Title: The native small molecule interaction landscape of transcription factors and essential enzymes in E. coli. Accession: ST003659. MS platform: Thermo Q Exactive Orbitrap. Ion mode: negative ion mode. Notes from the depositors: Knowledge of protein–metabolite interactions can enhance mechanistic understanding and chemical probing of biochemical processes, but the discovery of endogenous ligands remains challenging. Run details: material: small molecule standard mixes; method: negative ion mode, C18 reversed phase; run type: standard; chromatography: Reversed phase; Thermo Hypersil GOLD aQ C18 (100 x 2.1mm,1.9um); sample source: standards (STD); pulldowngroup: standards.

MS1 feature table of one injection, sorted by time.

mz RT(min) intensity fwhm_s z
534.819 0.44 2.1e5 10 -
506.823 0.44 2.0e5 24 -
374.922 0.44 1.9e5 24 1
648.799 0.44 1.8e5 7 1
178.948 0.44 1.8e5 21 -
402.916 0.44 1.8e5 12 1
330.966 0.44 1.8e5 7 -
518.841 0.44 1.7e5 13 1
280.912 0.44 1.6e5 24 -
388.883 0.44 1.6e5 6 1
330.930 0.44 1.6e5 7 -
364.900 0.44 1.5e5 6 -
564.829 0.44 1.5e5 6 -
250.920 0.44 1.5e5 33 -
308.891 0.44 1.4e5 32 -
488.831 0.44 1.4e5 25 -
484.854 0.44 1.4e5 10 -
620.805 0.44 1.4e5 11 1
606.771 0.44 1.4e5 24 1
346.927 0.44 1.4e5 29 -
490.846 0.44 1.3e5 24 -
636.782 0.44 1.3e5 12 -
201.007 0.44 1.3e5 10 -
504.808 0.44 1.2e5 24 -
176.038 0.46 3.0e6 5 -
305.996 0.46 4.6e5 5 1
259.991 0.46 3.6e5 5 1
208.006 0.46 2.2e5 6 -
318.930 0.46 1.9e5 7 -
435.954 0.46 1.9e5 5 1
389.949 0.46 1.5e5 5 -
178.033 0.46 1.3e5 4 -
265.998 0.46 1.3e5 5 -
177.039 0.48 3.1e6 4 -
190.050 0.48 1.2e6 5 1
213.016 0.48 5.9e5 4 -
380.945 0.48 3.8e5 5 -
320.008 0.48 3.4e5 4 -
191.034 0.48 2.6e5 4 -
274.003 0.48 2.1e5 3 -
364.967 0.48 1.8e5 4 -
390.951 0.48 1.6e5 4 -
189.087 0.48 1.3e5 5 -
538.897 0.48 1.3e5 4 -
304.031 0.48 1.2e5 3 -
181.991 0.49 1.5e8 4 1
308.008 0.49 1.4e6 4 -
278.982 0.49 1.4e6 5 1
276.003 0.49 1.1e6 4 -
182.990 0.49 9.5e5 4 -
311.949 0.49 7.2e5 4 -
408.940 0.49 6.7e5 5 -
405.961 0.49 5.8e5 4 -
263.004 0.49 4.3e5 4 -
248.008 0.49 3.9e5 4 -
188.971 0.49 3.0e5 5 -
229.980 0.49 3.0e5 4 -
250.987 0.49 3.0e5 5 -
392.963 0.49 3.0e5 5 -
160.039 0.49 2.4e5 3 -
389.984 0.49 2.3e5 4 -
260.026 0.49 2.3e5 3 -
244.013 0.49 2.3e5 5 -
377.966 0.49 2.3e5 4 -
209.045 0.49 1.9e5 4 -
361.989 0.49 1.7e5 3 -
352.950 0.49 1.5e5 5 -
317.945 0.49 1.5e5 4 -
202.002 0.49 1.4e5 3 -
377.051 0.49 1.4e5 4 -
331.961 0.49 1.3e5 4 -
212.001 0.51 4.0e7 3 -
178.050 0.51 1.0e7 4 -
243.996 0.51 3.0e5 5 -
214.005 0.51 2.7e5 3 -
249.967 0.51 2.3e5 8 -
160.043 0.53 2.8e5 5 -
244.964 0.53 1.8e5 24 1
242.078 0.56 7.9e6 4 1
288.084 0.56 1.0e6 4 1
278.055 0.56 5.1e5 4 -
372.036 0.56 4.3e5 5 -
326.031 0.56 3.6e5 5 -
455.989 0.56 3.2e5 4 -
310.053 0.56 2.2e5 5 -
585.947 0.56 1.8e5 4 -
569.969 0.56 1.7e5 4 -
280.052 0.56 1.5e5 3 -
440.011 0.56 1.2e5 4 -
427.993 0.56 1.2e5 4 -
243.062 0.58 9.7e6 4 1
279.039 0.58 4.0e6 4 1
289.068 0.58 1.4e6 4 1
373.020 0.58 5.0e5 4 -
160.976 0.58 3.6e5 28 -
327.015 0.58 2.7e5 4 -
456.973 0.58 2.5e5 4 -
311.037 0.58 2.3e5 4 -
440.995 0.58 2.0e5 4 -
200.056 0.58 1.7e5 4 -
164.034 0.58 1.4e5 19 -
422.121 0.58 1.3e5 4 -
151.025 0.61 3.3e6 4 1
226.083 0.61 1.3e6 6 1
272.089 0.61 6.6e5 6 1
280.984 0.61 4.5e5 4 -
252.989 0.61 2.7e5 4 -
223.061 0.61 2.7e5 9 1
423.130 0.61 1.7e5 5 -
364.936 0.61 1.4e5 4 -
410.942 0.61 1.3e5 4 -
248.924 0.63 1.7e6 33 1
232.946 0.63 6.1e5 32 1
362.905 0.63 4.5e5 28 1
262.060 0.63 2.5e5 6 1
356.041 0.63 1.2e5 6 -
310.924 0.67 2.0e5 23 -
476.813 0.67 1.3e5 21 -
223.054 0.70 8.7e5 7 1
334.910 0.70 3.4e5 22 1
448.050 0.70 2.3e5 9 1
219.077 0.72 2.1e6 6 1
364.097 0.72 1.0e6 8 1
320.107 0.72 9.1e5 7 1
303.030 0.72 5.9e5 6 1
376.867 0.72 3.0e5 21 -
432.988 0.72 2.2e5 5 1
206.028 0.72 1.9e5 8 -
275.035 0.72 1.7e5 5 -
349.035 0.72 1.7e5 4 -
494.055 0.72 1.5e5 8 1
394.876 0.72 1.4e5 23 1
578.008 0.72 1.2e5 8 1
410.854 0.75 3.0e5 29 -
326.902 0.75 1.5e5 25 -
233.057 0.84 3.2e5 6 1
160.040 0.84 2.7e5 10 1
166.050 0.86 3.8e5 13 1
172.957 0.97 3.1e5 148 -
181.050 1.07 2.9e5 19 1
220.980 1.32 2.1e7 7 1
304.933 1.32 4.5e5 7 1
276.938 1.32 3.2e5 7 -
350.939 1.32 3.1e5 7 1
221.978 1.32 3.0e5 7 -
434.891 1.32 1.9e5 5 1
288.956 1.32 1.9e5 7 1
406.896 1.32 1.7e5 7 -
376.886 1.32 1.4e5 7 -
480.915 1.32 1.3e5 4 -
296.100 1.43 1.4e6 6 1
250.094 1.43 7.4e5 6 1
334.047 1.43 1.2e5 6 1
310.062 1.43 1.2e5 6 -
286.071 1.45 3.6e5 6 1
249.088 1.45 2.4e5 6 -
382.060 1.60 1.7e5 4 1
176.035 1.62 6.2e5 6 1
457.162 1.69 5.3e5 23 1
187.076 1.79 2.1e5 15 1
172.052 1.79 1.5e5 15 1
253.025 1.82 2.0e5 4 -
154.946 1.82 1.5e5 166 -
410.978 1.82 1.3e5 4 -
179.056 1.84 2.7e7 5 1
164.033 1.84 1.2e6 5 1
180.054 1.84 4.0e5 5 -
281.020 1.84 3.7e5 5 -
309.015 1.84 3.2e5 5 -
267.041 1.84 2.8e5 4 -
382.983 1.84 2.2e5 4 -
295.036 1.84 1.9e5 4 -
354.988 1.84 1.7e5 4 -
223.061 1.88 2.0e5 46 1
437.145 1.95 3.2e5 7 1
176.956 2.24 1.4e5 137 -
190.050 2.26 7.1e5 5 1
299.096 2.26 1.7e5 60 1
289.072 2.32 2.8e6 18 1
245.082 2.32 1.6e5 18 1
325.049 2.34 1.6e5 18 -
196.943 2.35 4.5e5 208 -
204.951 2.37 2.9e5 143 1
192.934 2.39 2.4e5 144 -
278.920 2.39 1.6e5 90 1
220.929 2.41 6.9e5 162 1
451.161 2.41 2.3e5 5 1
273.077 2.55 1.5e5 5 -
354.864 2.55 1.3e5 131 -
315.051 2.57 3.1e5 38 -
333.062 2.57 1.9e5 13 -
178.954 2.57 1.3e5 92 -
389.124 2.61 8.1e6 5 1
227.071 2.61 6.4e6 5 1
425.101 2.61 2.9e6 4 1
435.129 2.61 2.6e6 5 1
473.076 2.61 3.9e5 5 1
519.082 2.61 3.8e5 5 1
427.071 2.61 3.1e5 5 1
503.104 2.61 2.5e5 5 1
457.098 2.61 1.4e5 5 -
306.915 2.75 2.9e5 147 -
313.111 2.75 2.7e5 38 1
399.156 2.82 1.3e6 8 1
355.166 2.82 4.7e5 7 1
483.108 2.82 1.9e5 8 1
437.103 2.82 1.5e5 7 1
193.097 2.82 1.5e5 7 -
280.896 2.91 1.8e5 182 -
165.985 2.91 1.3e5 25 -
209.045 2.94 1.5e5 52 -
370.919 2.96 1.4e5 27 -
195.029 2.98 8.6e5 9 1
529.134 2.98 1.3e5 5 -
609.182 2.99 3.8e6 5 1
301.070 2.99 2.0e5 5 -
693.134 2.99 1.9e5 5 -
645.158 2.99 1.6e5 5 -
647.129 2.99 1.5e5 5 -
227.071 3.01 1.6e5 7 -
435.129 3.03 4.6e7 5 1
273.076 3.03 9.2e6 5 1
471.105 3.03 3.0e6 4 1
519.081 3.03 1.5e6 5 1
503.103 3.03 9.1e5 4 1
473.076 3.03 6.5e5 4 1
565.086 3.03 6.1e5 5 1
481.134 3.03 5.3e5 4 1
498.125 3.03 4.0e5 5 1
167.034 3.03 3.5e5 5 -
649.039 3.03 3.2e5 4 1
871.266 3.03 2.8e5 4 -
633.062 3.03 2.4e5 4 -
603.033 3.03 2.4e5 5 -
587.055 3.03 1.8e5 4 -
457.098 3.03 1.2e5 5 1
327.127 3.03 1.2e5 36 -
413.171 3.04 1.1e6 7 1
369.182 3.04 2.7e5 6 1
389.123 3.04 1.7e5 5 -
213.055 3.04 1.6e5 7 -
497.124 3.04 1.2e5 8 -
166.993 3.06 1.3e7 28 1
334.994 3.06 4.9e6 21 1
212.998 3.06 1.1e6 32 -
625.177 3.06 2.3e5 4 -
252.979 3.08 1.8e5 29 -
292.935 3.08 1.3e5 93 -
296.951 3.09 5.7e5 26 1
398.914 3.09 1.9e5 23 -
426.909 3.09 1.3e5 22 -
280.974 3.11 6.3e5 31 1
268.956 3.11 2.1e5 29 -
382.937 3.11 1.6e5 31 -
410.931 3.11 1.4e5 30 -
369.980 3.18 7.2e5 24 1
284.093 3.19 6.2e5 5 1
286.108 3.19 1.3e5 5 -
327.163 3.25 3.5e5 9 1
445.114 3.26 6.1e5 5 1
581.187 3.26 3.5e5 4 1
308.913 3.26 1.4e5 127 -
237.116 3.28 2.0e5 10 -
357.134 3.28 1.5e5 5 -
611.198 3.30 1.3e7 5 1
695.150 3.30 6.7e5 5 1
649.145 3.30 4.1e5 4 1
647.175 3.30 3.4e5 5 1
679.172 3.30 2.2e5 5 -
633.166 3.30 1.4e5 4 -
330.098 3.33 1.8e5 12 1
341.143 3.35 1.9e5 38 -
265.123 3.36 6.8e5 7 1
190.971 3.36 1.4e5 129 -
206.949 3.38 3.0e5 138 -
180.965 3.38 2.1e5 182 1
295.118 3.38 1.5e5 17 -
251.128 3.40 4.7e5 18 1
573.161 3.40 2.2e5 5 -
322.892 3.42 2.6e5 136 -
341.179 3.45 4.0e5 9 1
316.082 3.47 1.4e5 6 -
273.077 3.48 6.9e5 5 1
295.137 3.48 1.2e5 12 -
354.062 3.50 2.1e5 4 -
210.092 3.50 1.3e5 12 -
254.082 3.52 1.7e5 13 -
301.072 3.53 1.5e5 5 -
749.230 3.53 1.4e5 4 -
382.859 3.59 1.9e5 141 -
355.194 3.60 1.3e5 9 -
596.964 3.63 1.1e7 6 1
376.866 3.63 2.1e5 152 -
478.828 3.63 1.4e5 106 -
212.074 3.63 1.2e5 5 -
211.050 3.65 3.1e5 5 -
410.853 3.65 3.0e5 170 -
285.149 3.65 1.7e5 14 -
368.879 3.65 1.6e5 102 -
355.158 3.65 1.5e5 24 -
265.036 3.67 3.3e5 9 -
204.987 3.67 1.4e5 80 -
265.147 3.70 1.5e8 8 1
395.105 3.70 1.0e6 8 1
381.125 3.70 6.1e5 8 1
241.192 3.70 5.0e5 8 -
379.127 3.70 4.6e5 8 1
367.110 3.70 3.5e5 8 -
353.131 3.70 3.1e5 8 -
367.146 3.70 2.7e5 8 -
350.124 3.70 2.5e5 7 -
351.133 3.70 2.3e5 8 -
333.135 3.70 2.0e5 8 -
553.284 3.70 1.9e5 7 1
497.068 3.70 1.7e5 8 -
481.090 3.70 1.4e5 8 -
525.062 3.70 1.4e5 7 -
469.072 3.70 1.4e5 7 -
476.813 3.70 1.3e5 113 -
323.105 3.70 1.2e5 9 -
462.834 3.70 1.2e5 114 -
320.930 3.72 2.6e5 84 -
287.164 3.72 2.2e5 8 -
404.861 3.72 1.3e5 130 -
336.907 3.73 2.7e5 86 -
186.973 3.73 1.5e5 159 -
297.152 3.75 2.0e6 11 1
208.960 3.75 7.3e5 280 -
248.960 3.75 4.5e5 98 -
334.910 3.75 4.3e5 146 -
220.965 3.75 3.3e5 64 -
215.050 3.75 2.3e5 7 -
264.918 3.75 1.4e5 50 -
462.851 3.75 1.2e5 83 -
179.070 3.76 1.0e8 5 1
213.149 3.76 5.5e5 9 1
366.881 3.76 2.0e5 122 -
283.133 3.76 1.6e5 4 -
573.160 3.76 1.5e5 8 1
293.051 3.76 1.3e5 5 -
218.967 3.78 3.5e5 137 -
242.176 3.81 1.1e6 6 1
391.212 3.86 1.4e7 5 1
345.207 3.86 6.5e6 5 1
343.191 3.86 2.4e6 5 1
381.183 3.86 1.6e6 4 1
331.191 3.86 1.4e6 4 1
327.196 3.86 1.1e6 5 1
234.944 3.86 8.6e5 122 -
423.184 3.86 7.0e5 5 1
429.159 3.86 5.0e5 5 1
475.164 3.86 4.9e5 5 1
459.187 3.86 4.5e5 5 1
329.176 3.86 3.9e5 5 -
241.159 3.86 2.8e5 4 -
359.186 3.86 2.0e5 5 -
413.182 3.86 1.8e5 5 -
415.180 3.86 1.7e5 5 -
309.174 3.86 1.5e5 8 -
248.924 3.88 1.9e6 210 -
305.082 3.88 7.1e5 7 1
323.168 3.88 1.5e5 11 -
299.186 3.88 1.4e5 11 -
279.163 3.89 3.3e5 10 1
213.055 3.89 3.1e5 6 -
350.887 3.89 2.8e5 137 -
282.929 3.89 1.8e5 156 -
265.123 3.93 3.3e5 9 1
311.168 3.94 4.9e6 11 1
227.165 3.96 1.5e5 23 -
234.980 3.97 6.6e5 5 -
396.873 3.99 1.7e5 129 -
210.958 4.01 2.8e5 198 -
492.844 4.01 1.4e5 125 -
334.945 4.01 1.3e5 85 -
293.179 4.04 2.3e7 8 1
267.139 4.04 2.0e7 5 1
271.170 4.04 5.7e6 5 1
223.028 4.04 8.0e5 5 -
239.059 4.04 3.2e5 5 -
269.154 4.06 9.9e6 5 1
221.154 4.06 1.5e6 6 1
236.105 4.06 1.1e6 6 1
220.146 4.06 3.7e5 6 -
423.134 4.06 3.1e5 7 1
377.128 4.06 2.0e5 6 1
192.114 4.06 1.7e5 6 -
336.124 4.06 1.4e5 5 -
325.184 4.07 5.3e6 11 1
207.138 4.07 6.5e5 5 -
361.150 4.07 1.7e5 6 -
239.128 4.09 2.1e5 5 -
195.138 4.09 1.5e5 5 -
211.133 4.09 1.3e5 10 -
402.006 4.10 4.7e5 5 -
283.191 4.10 2.1e5 9 -
294.911 4.10 1.5e5 171 -
311.974 4.12 1.2e6 4 -
238.087 4.12 8.7e5 4 -
194.097 4.12 2.4e5 5 -
